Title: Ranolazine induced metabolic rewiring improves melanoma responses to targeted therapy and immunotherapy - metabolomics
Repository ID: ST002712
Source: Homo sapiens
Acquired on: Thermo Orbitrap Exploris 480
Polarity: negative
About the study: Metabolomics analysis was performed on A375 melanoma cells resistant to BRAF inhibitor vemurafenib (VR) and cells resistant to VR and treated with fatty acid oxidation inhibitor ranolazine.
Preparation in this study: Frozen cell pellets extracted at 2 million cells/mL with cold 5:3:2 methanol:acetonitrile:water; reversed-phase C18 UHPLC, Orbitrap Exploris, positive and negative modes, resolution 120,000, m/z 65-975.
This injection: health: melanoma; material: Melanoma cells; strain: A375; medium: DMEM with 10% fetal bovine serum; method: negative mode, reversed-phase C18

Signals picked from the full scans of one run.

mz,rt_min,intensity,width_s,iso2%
195.906,3.96,5.5e5,21,-
94.981,3.96,5.0e5,11,-
113.024,3.99,8.8e4,2,-
216.854,3.99,7.3e4,13,-
99.009,4.00,6.3e4,1,-
116.934,4.00,8.5e4,2,-
85.029,4.00,7.5e4,5,-
161.100,4.01,7.9e4,13,-
156.921,4.01,5.0e4,20,-
272.883,4.01,4.0e5,20,-
114.934,4.02,1.7e5,24,-
113.024,4.03,9.3e4,3,-
94.981,4.04,4.4e5,3,-
273.883,4.06,8.6e4,18,-
129.019,4.06,7.9e4,4,-
85.029,4.06,7.1e4,2,-
113.024,4.08,8.6e4,1,-
106.041,4.09,2.8e5,6,-
115.051,4.10,1.9e5,14,-
85.029,4.11,6.2e4,1,-
157.123,4.12,7.5e5,27,-
162.893,4.13,4.3e5,9,-
160.893,4.13,2.9e5,10,-
112.986,4.13,2.5e5,3,-
270.942,4.13,2.1e5,10,-
192.911,4.13,1.7e5,9,-
286.974,4.13,1.5e5,10,-
352.945,4.13,1.4e5,9,-
129.019,4.13,6.2e4,1,-
314.969,4.13,5.9e4,6,-
263.013,4.13,5.0e4,6,-
204.971,4.13,3.5e5,10,-
181.009,4.13,3.3e5,6,-
232.966,4.13,1.7e5,6,-
176.984,4.13,1.6e5,9,-
162.960,4.13,1.4e5,9,-
228.932,4.13,1.3e5,7,-
85.029,4.13,7.2e4,1,-
99.006,4.14,6.6e5,9,-
115.040,4.14,2.2e5,6,-
84.991,4.14,2.2e5,9,-
100.986,4.14,1.5e5,8,-
376.907,4.14,1.0e5,8,-
190.955,4.14,9.8e4,5,-
272.958,4.14,8.8e4,7,-
328.984,4.14,8.7e4,7,-
188.939,4.14,6.6e4,10,-
164.978,4.14,5.9e4,6,-
482.871,4.14,5.3e4,7,-
400.868,4.14,5.3e4,4,-
334.896,4.14,5.2e4,7,-
166.994,4.14,1.9e5,8,-
310.935,4.14,1.4e5,10,-
392.938,4.14,1.1e5,8,-
540.913,4.14,5.0e4,4,-
246.981,4.14,2.5e5,8,-
223.020,4.14,1.2e5,5,-
434.949,4.14,8.0e4,7,-
338.930,4.14,6.0e4,7,-
209.004,4.14,5.3e4,5,-
182.989,4.15,7.0e4,11,-
85.029,4.15,7.0e4,1,-
368.977,4.15,6.7e4,8,-
474.941,4.15,5.3e4,8,-
106.041,4.15,5.3e5,15,-
109.041,4.15,2.2e5,7,-
458.910,4.15,9.8e4,7,-
416.899,4.15,7.5e4,8,-
227.399,4.16,6.9e4,6,-
85.029,4.17,6.7e4,1,-
162.893,4.17,4.5e5,3,-
129.019,4.17,8.1e4,3,-
134.895,4.18,2.7e5,32,-
159.894,4.19,2.8e5,12,-
85.029,4.19,7.1e4,2,-
129.019,4.19,5.3e4,1,-
158.893,4.20,1.7e5,14,-
98.025,4.20,1.4e5,18,-
121.030,4.21,2.3e5,30,-
112.986,4.21,2.2e5,5,-
115.040,4.21,2.1e5,7,-
160.893,4.21,3.3e5,6,-
156.895,4.21,2.7e5,45,-
155.002,4.22,3.1e5,7,-
162.893,4.23,4.8e5,25,-
101.024,4.23,3.5e5,70,-
113.024,4.23,1.0e5,11,-
159.894,4.23,2.8e5,1,-
158.893,4.25,1.6e5,1,-
159.894,4.26,3.0e5,2,-
158.893,4.27,1.7e5,18,-
129.019,4.27,6.8e4,33,-
109.041,4.27,2.2e5,3,-
121.030,4.27,2.1e5,2,-
85.029,4.28,7.3e4,6,-
115.040,4.30,2.0e5,6,-
160.893,4.31,3.2e5,6,-
68.014,4.31,3.2e5,9,-
109.041,4.31,2.4e5,8,-
91.030,4.31,1.2e5,16,-
161.894,4.31,1.9e5,43,-
164.896,4.32,2.0e5,2,-
89.024,4.32,5.1e5,1,-
68.014,4.32,3.4e5,1,-
75.009,4.32,2.1e5,5,-
85.029,4.32,7.1e4,1,-
99.007,4.33,1.8e5,2,-
155.002,4.34,3.0e5,14,-
113.024,4.35,9.9e4,13,-
269.861,4.35,5.7e4,33,-
159.894,4.35,3.1e5,4,-
164.896,4.35,1.9e5,19,-
172.958,4.35,1.3e5,36,-
68.014,4.36,3.2e5,2,-
121.030,4.36,2.2e5,3,-
95.025,4.36,1.4e5,22,-
89.024,4.37,5.4e5,3,-
112.986,4.37,1.4e5,12,-
127.001,4.37,3.7e5,2,-
239.871,4.37,9.4e4,47,-
68.014,4.38,3.7e5,8,-
106.041,4.38,3.2e5,8,-
75.009,4.38,3.0e5,2,-
74.025,4.38,2.7e5,28,-
98.025,4.38,2.4e5,11,-
242.873,4.39,9.9e4,46,-
127.040,4.40,7.7e4,4,-
160.893,4.41,2.9e5,6,-
159.894,4.42,2.6e5,2,-
109.041,4.43,2.1e5,5,-
91.030,4.44,9.7e4,12,-
121.030,4.45,2.2e5,6,-
95.025,4.46,1.4e5,16,-
75.009,4.47,2.8e5,7,-
115.040,4.47,2.2e5,15,-
127.040,4.47,7.8e4,2,-
171.103,4.47,1.6e5,14,-
159.894,4.48,2.5e5,3,-
89.024,4.50,5.4e5,13,-
160.893,4.50,2.6e5,1,-
113.024,4.50,9.9e4,3,-
75.009,4.51,2.6e5,1,-
121.030,4.51,2.3e5,3,-
159.894,4.52,2.4e5,6,-
68.014,4.53,3.2e5,3,-
98.025,4.53,2.8e5,13,-
160.893,4.53,2.4e5,1,-
109.041,4.53,2.0e5,3,-
99.020,4.54,1.5e5,24,-
145.963,4.55,1.5e5,5,-
127.040,4.55,7.5e4,5,-
115.051,4.55,3.3e5,43,-
121.030,4.55,2.3e5,2,-
103.004,4.55,1.2e5,19,-
171.103,4.55,1.9e5,11,-
129.092,4.55,1.1e5,47,-
155.002,4.56,2.7e5,5,-
158.893,4.56,1.3e5,4,-
121.030,4.57,2.2e5,1,-
113.024,4.57,9.3e4,3,-
143.071,4.58,1.2e5,28,-
116.035,4.59,1.1e5,40,-
113.024,4.60,8.2e4,1,-
106.041,4.60,1.3e5,4,-
159.894,4.61,2.1e5,4,-
127.001,4.62,2.9e5,3,-
113.024,4.62,9.4e4,2,-
103.004,4.64,1.4e5,11,-
127.040,4.65,9.0e4,3,-
155.002,4.67,2.4e5,6,-
121.030,4.68,2.3e5,2,-
145.963,4.68,1.6e5,4,-
106.041,4.68,1.4e5,3,-
91.030,4.68,6.6e4,5,-
99.020,4.68,1.6e5,6,-
113.024,4.68,8.5e4,3,-
141.017,4.69,5.6e5,2,-
127.001,4.70,2.9e5,11,-
113.024,4.71,9.6e4,2,-
127.040,4.71,7.6e4,2,-
145.963,4.72,1.5e5,9,-
109.041,4.72,1.5e5,13,-
95.025,4.72,1.2e5,4,-
68.014,4.74,3.3e5,8,-
99.020,4.74,1.6e5,18,-
127.040,4.74,8.2e4,3,-
121.030,4.74,2.3e5,5,-
113.024,4.74,8.7e4,2,-
160.893,4.75,1.8e5,4,-
71.014,4.76,1.1e5,66,-
74.025,4.77,3.3e5,24,-
171.103,4.79,1.7e5,8,-
160.893,4.79,1.6e5,1,-
121.030,4.80,2.5e5,3,-
160.893,4.81,1.5e5,1,-
127.040,4.82,7.7e4,4,-
121.030,4.82,2.3e5,4,-
160.893,4.83,1.6e5,2,-
171.103,4.84,1.6e5,4,-
68.014,4.84,3.1e5,5,-
103.004,4.84,1.4e5,1,-
115.051,4.86,2.9e5,2,-
127.040,4.87,7.4e4,2,-
160.893,4.87,1.5e5,4,-
121.030,4.88,2.2e5,1,-
113.024,4.88,9.7e4,8,-
171.103,4.89,1.7e5,3,-
68.014,4.90,2.9e5,1,-
103.004,4.90,1.4e5,5,-
121.030,4.91,2.3e5,3,-
89.024,4.92,4.7e5,2,-
115.051,4.93,3.0e5,2,-
75.009,4.94,4.5e5,29,-
121.030,4.95,2.3e5,4,-
171.103,4.97,1.7e5,4,-
127.040,4.97,7.6e4,4,-
115.051,4.98,3.1e5,3,-
162.893,4.98,1.9e5,2,-
